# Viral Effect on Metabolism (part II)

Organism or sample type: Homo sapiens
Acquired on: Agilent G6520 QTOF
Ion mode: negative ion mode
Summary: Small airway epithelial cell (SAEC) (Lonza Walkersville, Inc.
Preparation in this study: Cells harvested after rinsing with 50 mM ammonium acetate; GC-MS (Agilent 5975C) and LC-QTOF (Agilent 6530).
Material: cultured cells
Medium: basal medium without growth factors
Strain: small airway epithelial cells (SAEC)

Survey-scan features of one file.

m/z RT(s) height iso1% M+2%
287.047 1261 1.8e3 - -
225.079 1262 2.3e3 - -
195.035 1262 2.1e3 - -
304.170 1262 1.8e3 - -
199.172 1265 1.9e3 - -
294.894 1273 1.9e3 - -
417.271 1273 1.9e3 - -
225.080 1279 1.9e3 - -
287.046 1280 1.9e3 - -
365.235 1281 1.8e3 - -
263.040 1282 1.9e3 - -
280.905 1284 1.9e3 - -
375.180 1285 1.9e3 - -
120.036 1289 2.7e3 - -
306.078 1291 3.1e3 - -
188.977 1291 1.8e3 - -
249.035 1293 3.2e3 - -
215.037 1293 2.0e3 - -
418.251 1294 2.0e3 - -
192.906 1295 3.0e3 - -
314.879 1296 2.4e3 - -
287.048 1296 1.8e3 - -
225.076 1297 2.2e3 - -
214.915 1299 2.5e3 - -
304.172 1299 2.1e3 - -
267.147 1299 1.9e3 - -
211.066 1299 1.8e3 - -
380.897 1300 2.6e3 - -
254.022 1300 1.9e3 - -
499.274 1302 2.3e3 - -
130.996 1303 2.8e3 - -
489.284 1303 1.9e3 - -
571.240 1304 1.7e3 - -
138.985 1305 2.0e3 - -
215.037 1305 1.8e3 - -
314.876 1307 2.3e3 - -
310.903 1309 4.2e3 - -
225.079 1310 2.2e3 - -
255.024 1311 2.9e3 - -
371.001 1312 1.8e3 - -
